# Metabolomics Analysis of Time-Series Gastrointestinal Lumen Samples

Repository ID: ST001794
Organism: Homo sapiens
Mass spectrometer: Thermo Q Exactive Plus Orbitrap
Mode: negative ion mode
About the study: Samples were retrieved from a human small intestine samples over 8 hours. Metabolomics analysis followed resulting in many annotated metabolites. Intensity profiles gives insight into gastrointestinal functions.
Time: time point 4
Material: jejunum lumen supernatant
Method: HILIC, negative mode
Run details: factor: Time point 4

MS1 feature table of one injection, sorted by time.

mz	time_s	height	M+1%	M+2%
302.135	509	1.2e5	12	-
545.219	509	1.0e5	25	-
490.193	509	8.3e4	22	-
343.123	510	4.5e5	11	-
389.129	510	3.7e5	17	5
547.234	510	1.2e5	-	-
233.935	510	1.2e5	-	-
517.223	510	8.6e4	28	-
301.151	510	2.7e5	15	-
316.150	510	2.4e5	15	-
399.187	510	1.0e5	18	-
112.984	511	6.5e5	-	-
313.113	511	5.5e5	13	3
464.177	511	1.7e5	18	-
318.166	511	1.7e5	18	-
85.028	511	1.1e5	-	-
61.987	511	1.0e5	-	-
118.049	511	4.4e5	-	-
359.118	511	3.2e5	11	-
290.087	511	2.3e5	13	-
224.076	511	1.7e5	-	-
332.145	511	1.7e5	20	-
346.161	511	1.2e5	15	-
143.950	511	1.1e5	-	-
214.048	511	1.0e5	-	-
376.108	511	8.4e4	-	-
207.050	512	1.8e5	9	-
171.076	512	9.1e4	-	-
365.145	512	1.5e5	17	-
185.946	512	8.9e4	-	-
267.098	512	1.3e5	-	-
460.166	513	2.9e5	18	-
244.129	513	2.8e5	9	-
586.245	513	2.4e5	21	-
629.251	513	2.2e5	32	-
549.166	513	1.9e5	19	-
695.202	513	1.6e5	-	-
609.214	513	1.5e5	19	-
593.156	513	1.1e5	21	-
751.211	513	1.0e5	27	-
482.035	513	9.0e4	26	-
404.103	514	6.6e5	15	4
96.778	514	2.8e5	-	-
132.866	514	2.3e5	-	-
426.124	514	2.1e5	17	-
453.100	514	2.0e5	14	-
96.780	514	1.4e5	-	-
436.030	514	1.4e5	-	-
85.277	514	1.2e5	-	-
489.145	514	1.1e5	18	-
719.200	514	1.0e5	-	-
374.156	514	1.0e5	10	-
456.104	514	8.8e4	-	-
100.932	514	3.7e5	-	-
129.935	514	8.5e4	-	-
147.028	515	4.1e5	-	-
573.213	515	4.0e5	23	6
213.087	515	2.1e5	12	-
380.085	515	1.3e5	-	-
116.070	515	9.8e4	-	-
455.100	515	5.7e5	-	-
595.196	515	1.1e5	17	-
459.043	515	1.0e5	-	-
243.098	516	1.4e5	16	-
409.095	516	9.5e4	16	-
531.203	516	1.8e5	23	-
147.028	517	6.1e5	-	-
189.087	517	4.3e5	7	-
225.060	517	3.2e5	6	-
215.032	517	2.2e5	7	31
132.866	517	2.2e5	-	-
235.045	517	1.8e5	-	-
349.089	517	1.7e5	13	32
134.863	517	1.5e5	-	-
359.156	517	1.4e5	20	-
87.007	517	1.2e5	-	-
313.113	517	1.2e5	13	-
100.932	518	2.3e5	-	-
61.987	518	9.6e4	-	-
112.984	518	6.6e5	3	-
217.047	518	1.3e5	9	31
161.044	518	3.2e5	-	-
113.023	518	1.7e5	-	-
61.987	518	9.2e4	-	-
105.018	519	9.9e4	-	-
161.044	519	3.9e5	-	-
100.932	520	2.3e5	-	-
113.023	520	2.0e5	-	-
643.341	520	1.8e5	31	-
101.023	520	1.6e5	-	-
375.187	520	1.5e5	15	-
391.100	520	1.3e5	13	30
379.100	520	1.2e5	12	32
61.987	520	9.8e4	-	-
85.028	520	9.5e4	-	-
71.012	520	9.1e4	-	-
676.293	520	8.8e4	35	-
373.172	520	2.0e5	16	-
288.119	520	9.8e4	15	-
306.082	520	1.7e5	13	-
